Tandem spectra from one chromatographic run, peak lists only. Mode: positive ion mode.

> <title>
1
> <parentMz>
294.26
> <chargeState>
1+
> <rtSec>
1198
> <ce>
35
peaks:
	249.04 1.00
	166.05 0.12
	250.15 0.11
	120.14 0.03
	173.08 0.02

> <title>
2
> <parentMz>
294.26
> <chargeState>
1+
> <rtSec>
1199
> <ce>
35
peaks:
	249.02 1.00
	250.11 0.11
	166.10 0.08
	173.01 0.02
	120.15 0.02

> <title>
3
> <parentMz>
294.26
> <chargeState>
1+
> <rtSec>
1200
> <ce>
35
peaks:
	249.08 1.00
	250.13 0.11
	166.12 0.06
	172.97 0.02
	120.15 0.01
	134.02 0.01

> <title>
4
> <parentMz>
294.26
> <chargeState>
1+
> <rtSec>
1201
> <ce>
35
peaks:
	249.05 1.00
	250.04 0.10
	166.16 0.05
	173.06 0.03
	134.17 0.01

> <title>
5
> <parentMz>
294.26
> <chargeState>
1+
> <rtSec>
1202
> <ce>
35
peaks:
	249.04 1.00
	250.12 0.11
	173.17 0.02
	166.08 0.02

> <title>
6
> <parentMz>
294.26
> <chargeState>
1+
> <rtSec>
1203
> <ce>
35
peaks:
	249.00 1.00
	250.13 0.11
	173.18 0.03
	166.09 0.03
	134.14 0.01

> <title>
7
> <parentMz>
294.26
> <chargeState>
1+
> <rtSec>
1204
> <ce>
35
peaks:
	248.99 1.00
	250.05 0.10
	173.06 0.02
	166.12 0.02
	134.03 0.01

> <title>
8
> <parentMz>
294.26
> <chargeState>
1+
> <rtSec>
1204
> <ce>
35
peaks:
	249.05 1.00
	250.04 0.10
	173.02 0.03
	166.09 0.02

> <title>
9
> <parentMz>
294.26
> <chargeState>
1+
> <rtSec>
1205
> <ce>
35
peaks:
	249.07 1.00
	250.15 0.13
	173.12 0.03
	166.02 0.01

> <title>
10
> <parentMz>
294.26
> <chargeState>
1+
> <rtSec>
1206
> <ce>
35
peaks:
	249.04 1.00
	250.06 0.11
	173.06 0.03
	166.14 0.01

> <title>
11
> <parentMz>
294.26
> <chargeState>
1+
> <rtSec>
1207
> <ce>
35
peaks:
	249.05 1.00
	250.09 0.08
	173.23 0.02

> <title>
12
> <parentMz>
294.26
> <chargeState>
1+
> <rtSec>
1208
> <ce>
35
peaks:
	249.05 1.00
	250.10 0.10
	173.14 0.03

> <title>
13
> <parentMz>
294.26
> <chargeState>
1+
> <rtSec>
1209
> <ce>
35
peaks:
	249.00 1.00
	249.99 0.11
	172.91 0.02

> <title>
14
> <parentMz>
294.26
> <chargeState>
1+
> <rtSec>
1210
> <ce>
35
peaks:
	249.08 1.00
	250.16 0.10
	173.00 0.03

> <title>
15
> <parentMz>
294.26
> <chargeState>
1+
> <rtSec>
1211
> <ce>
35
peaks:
	249.03 1.00
	249.98 0.10
	173.10 0.03

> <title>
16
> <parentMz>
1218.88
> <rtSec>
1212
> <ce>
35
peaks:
	1176.45 1.00
	1143.37 0.81
	1144.01 0.46
	1199.48 0.43
	1200.25 0.34
	1201.80 0.34
	1197.44 0.22
	1202.45 0.18
	777.72 0.17
	1169.71 0.16
	1131.17 0.16
	1196.71 0.15
	1177.36 0.15
	963.72 0.14
	1189.69 0.14
	1131.88 0.13
	835.71 0.13

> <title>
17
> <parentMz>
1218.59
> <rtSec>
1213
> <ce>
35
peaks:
	1176.42 1.00
	1199.59 0.46
	1143.21 0.45
	1143.87 0.36
	1201.71 0.35
	1197.15 0.27
	964.04 0.24
	1192.21 0.24
	1159.20 0.21
	1197.95 0.21
	1202.62 0.20
	1140.41 0.20
	1194.25 0.18
	1173.06 0.18
	835.11 0.18
	1131.77 0.17
	1173.76 0.14
	1170.10 0.13
	736.14 0.12
	1141.26 0.11
	1043.53 0.10
	1200.33 0.10

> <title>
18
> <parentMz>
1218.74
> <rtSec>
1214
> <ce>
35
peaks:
	1199.64 1.00
	1202.31 0.73
	1176.19 0.68
	1143.46 0.43
	1197.26 0.28
	1176.98 0.20
	1112.94 0.16
	1191.59 0.15
	835.22 0.15
	1131.62 0.15
	1201.13 0.14
	1173.38 0.14
	1189.36 0.12
	1140.39 0.12
	963.58 0.09

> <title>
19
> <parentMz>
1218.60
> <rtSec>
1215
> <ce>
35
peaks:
	1176.53 1.00
	1143.41 0.94
	1199.52 0.92
	1202.10 0.85
	1173.57 0.55
	1140.42 0.41
	1197.31 0.33
	963.66 0.19
	1068.29 0.18
	736.18 0.18
	1170.98 0.15
	834.88 0.14
	678.62 0.14
	1159.73 0.13
	1203.79 0.13
	1093.16 0.13
	1043.60 0.12
	1169.88 0.12
	1202.93 0.11
	835.57 0.11
	1112.39 0.10
	1194.20 0.10

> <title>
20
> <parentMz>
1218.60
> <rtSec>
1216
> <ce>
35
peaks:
	1199.50 1.00
	1176.28 0.56
	1143.41 0.45
	1201.91 0.44
	1140.50 0.32
	835.04 0.29
	1174.02 0.25
	1202.67 0.24
	1177.25 0.20
	1173.18 0.19
	963.67 0.15
	735.97 0.15
	1144.36 0.14
	777.81 0.11
	1189.22 0.11
	1131.81 0.10
	965.00 0.09
	835.89 0.09

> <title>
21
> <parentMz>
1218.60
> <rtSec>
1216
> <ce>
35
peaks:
	1176.38 1.00
	1143.30 0.84
	1201.88 0.80
	1200.07 0.55
	1199.31 0.43
	1131.65 0.36
	1173.87 0.35
	1197.34 0.35
	1144.01 0.34
	1140.26 0.32
	963.76 0.27
	835.04 0.21
	735.85 0.21
	1202.81 0.20
	1169.82 0.19
	1177.41 0.18

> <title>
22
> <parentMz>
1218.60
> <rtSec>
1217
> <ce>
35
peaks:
	1176.33 1.00
	1199.81 0.87
	1143.38 0.76
	1202.33 0.55
	1173.50 0.33
	1144.05 0.30
	1140.48 0.29
	1177.17 0.21
	1170.44 0.20
	1201.24 0.18
	835.54 0.16
	1191.71 0.14
	1169.61 0.14
	834.93 0.14
	963.74 0.13
	736.05 0.12
	1197.20 0.12

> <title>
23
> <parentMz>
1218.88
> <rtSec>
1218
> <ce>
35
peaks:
	1176.64 1.00
	1143.42 0.96
	1199.33 0.76
	1201.95 0.42
	1173.63 0.39
	1144.25 0.24
	1131.86 0.20
	964.02 0.20
	835.33 0.18
	1200.06 0.17
	1192.16 0.17
	735.81 0.17
	870.61 0.16
	1175.93 0.15
	1196.55 0.14
	1197.32 0.14
	1043.43 0.12

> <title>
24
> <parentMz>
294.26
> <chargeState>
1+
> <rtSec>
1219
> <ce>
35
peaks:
	249.09 1.00
	250.14 0.11
	173.06 0.02

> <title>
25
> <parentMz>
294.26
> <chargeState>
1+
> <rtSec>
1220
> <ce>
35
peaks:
	249.02 1.00
	250.14 0.09
	173.02 0.02

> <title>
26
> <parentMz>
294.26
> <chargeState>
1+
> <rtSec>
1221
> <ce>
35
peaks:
	249.08 1.00
	250.06 0.11
	172.96 0.03

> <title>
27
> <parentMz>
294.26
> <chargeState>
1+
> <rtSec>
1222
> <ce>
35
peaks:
	249.06 1.00
	250.16 0.08
	173.01 0.02

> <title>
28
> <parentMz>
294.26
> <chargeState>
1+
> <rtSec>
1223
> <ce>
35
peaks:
	249.05 1.00
	250.11 0.09
	173.04 0.03

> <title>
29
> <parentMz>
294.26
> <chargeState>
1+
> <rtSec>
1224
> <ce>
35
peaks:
	249.05 1.00
	250.12 0.11
	172.99 0.02

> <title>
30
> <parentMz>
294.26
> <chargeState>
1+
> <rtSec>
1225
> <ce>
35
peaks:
	249.01 1.00
	250.09 0.10
	173.05 0.02

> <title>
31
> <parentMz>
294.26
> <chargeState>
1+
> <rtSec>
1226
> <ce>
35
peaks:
	249.06 1.00
	250.07 0.09
	173.12 0.02

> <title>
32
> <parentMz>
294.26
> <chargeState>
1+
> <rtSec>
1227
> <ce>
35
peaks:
	249.05 1.00
	250.15 0.10
	173.07 0.03

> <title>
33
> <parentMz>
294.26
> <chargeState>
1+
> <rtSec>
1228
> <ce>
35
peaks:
	249.08 1.00
	250.14 0.12
	173.06 0.03

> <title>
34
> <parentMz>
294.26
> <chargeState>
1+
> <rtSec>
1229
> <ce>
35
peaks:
	249.06 1.00
	250.04 0.10
	172.98 0.03

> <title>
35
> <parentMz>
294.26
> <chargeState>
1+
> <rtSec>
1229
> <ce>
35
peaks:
	249.02 1.00
	250.07 0.09
	173.15 0.02

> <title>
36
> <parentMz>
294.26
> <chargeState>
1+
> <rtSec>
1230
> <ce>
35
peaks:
	249.08 1.00
	250.17 0.09
	173.01 0.03

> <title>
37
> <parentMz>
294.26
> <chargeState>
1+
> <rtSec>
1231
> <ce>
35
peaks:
	249.09 1.00
	250.06 0.09
	173.03 0.02

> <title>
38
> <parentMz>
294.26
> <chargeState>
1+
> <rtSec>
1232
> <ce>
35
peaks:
	249.06 1.00
	250.06 0.10
	173.16 0.02

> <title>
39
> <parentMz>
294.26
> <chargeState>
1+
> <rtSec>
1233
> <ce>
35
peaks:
	248.98 1.00
	249.97 0.10
	172.98 0.02

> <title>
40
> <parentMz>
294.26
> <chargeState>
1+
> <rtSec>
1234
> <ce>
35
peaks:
	248.98 1.00
	250.02 0.11
	172.97 0.03

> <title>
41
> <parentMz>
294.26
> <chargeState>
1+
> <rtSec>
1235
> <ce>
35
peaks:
	249.03 1.00
	250.11 0.08
	173.06 0.03

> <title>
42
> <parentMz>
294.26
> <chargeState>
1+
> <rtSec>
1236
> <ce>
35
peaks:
	249.05 1.00
	250.07 0.10
	173.13 0.02

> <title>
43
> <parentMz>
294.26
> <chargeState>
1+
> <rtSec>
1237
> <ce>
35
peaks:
	249.06 1.00
	250.14 0.12
	173.04 0.03

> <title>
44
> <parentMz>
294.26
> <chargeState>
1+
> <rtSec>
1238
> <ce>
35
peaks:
	249.06 1.00
	250.07 0.09
	173.10 0.02

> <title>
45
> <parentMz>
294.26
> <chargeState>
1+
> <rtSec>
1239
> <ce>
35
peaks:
	249.02 1.00
	250.09 0.12
	173.17 0.02

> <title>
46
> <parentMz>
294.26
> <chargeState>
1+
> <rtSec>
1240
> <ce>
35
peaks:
	249.06 1.00
	250.18 0.10
	173.01 0.03

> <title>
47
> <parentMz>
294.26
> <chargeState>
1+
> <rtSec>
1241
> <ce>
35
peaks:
	249.03 1.00
	250.07 0.10
	173.07 0.02

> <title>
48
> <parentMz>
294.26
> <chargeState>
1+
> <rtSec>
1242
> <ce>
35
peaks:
	249.05 1.00
	250.18 0.09
	172.99 0.02

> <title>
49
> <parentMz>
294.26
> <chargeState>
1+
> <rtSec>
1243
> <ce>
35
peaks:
	249.02 1.00
	250.16 0.09
	173.10 0.02

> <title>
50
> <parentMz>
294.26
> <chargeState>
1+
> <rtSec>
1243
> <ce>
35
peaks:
	249.03 1.00
	249.97 0.10
	173.11 0.02

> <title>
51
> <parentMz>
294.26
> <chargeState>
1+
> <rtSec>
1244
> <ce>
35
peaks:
	249.08 1.00
	250.09 0.11
	173.06 0.03

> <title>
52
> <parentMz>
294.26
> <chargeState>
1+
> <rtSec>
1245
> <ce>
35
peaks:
	249.06 1.00
	250.17 0.09
	172.98 0.02

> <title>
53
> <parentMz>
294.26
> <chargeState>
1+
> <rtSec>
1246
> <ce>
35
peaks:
	249.07 1.00
	250.10 0.11
	172.96 0.02

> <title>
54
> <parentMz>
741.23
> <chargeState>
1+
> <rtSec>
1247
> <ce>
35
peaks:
	433.05 1.00
	594.87 0.70
	287.08 0.66
	578.90 0.04
	449.16 0.03

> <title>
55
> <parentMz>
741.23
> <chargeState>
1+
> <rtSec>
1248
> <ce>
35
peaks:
	432.95 1.00
	594.90 0.63
	287.03 0.61
	449.19 0.03
	578.65 0.03

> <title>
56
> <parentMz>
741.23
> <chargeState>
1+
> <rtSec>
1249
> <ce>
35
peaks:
	433.03 1.00
	594.87 0.74
	287.11 0.70
	578.82 0.04
	449.04 0.03

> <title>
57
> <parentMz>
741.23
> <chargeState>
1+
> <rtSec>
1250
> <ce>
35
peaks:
	433.05 1.00
	287.08 0.73
	594.89 0.72
	578.80 0.04
	449.03 0.04

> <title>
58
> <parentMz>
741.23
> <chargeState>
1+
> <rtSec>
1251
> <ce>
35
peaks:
	432.95 1.00
	594.86 0.66
	287.06 0.64
	578.95 0.04
	449.01 0.03

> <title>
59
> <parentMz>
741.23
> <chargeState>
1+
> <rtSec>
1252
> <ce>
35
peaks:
	432.97 1.00
	287.06 0.64
	594.92 0.62
	578.83 0.04
	449.16 0.03

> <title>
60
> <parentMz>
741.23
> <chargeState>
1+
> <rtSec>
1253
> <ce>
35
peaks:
	433.01 1.00
	594.87 0.68
	287.12 0.66
	578.83 0.05
	449.14 0.04

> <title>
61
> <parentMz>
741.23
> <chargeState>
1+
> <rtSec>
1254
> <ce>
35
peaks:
	433.06 1.00
	287.06 0.66
	594.94 0.65
	578.90 0.05
	449.15 0.03

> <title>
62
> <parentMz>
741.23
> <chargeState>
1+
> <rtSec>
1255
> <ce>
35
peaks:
	432.96 1.00
	287.05 0.61
	594.90 0.61
	578.83 0.04
	449.22 0.03
	329.16 0.01
	718.36 0.01

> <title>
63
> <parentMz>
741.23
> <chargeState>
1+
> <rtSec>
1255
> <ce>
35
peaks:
	433.02 1.00
	287.11 0.69
	594.87 0.66
	578.91 0.04
	449.15 0.03
	710.12 0.02
	625.82 0.01
	716.80 0.01

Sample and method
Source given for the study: Arabidopsis thaliana
MS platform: LTQ-FT (Thermo Fisher Scientific)
This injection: tissue: culture cell; organism: Arabidopsis thaliana; ecotype: T87
Dataset: Arabidopsis thaliana T87 culture cell metabolite analysis
Repository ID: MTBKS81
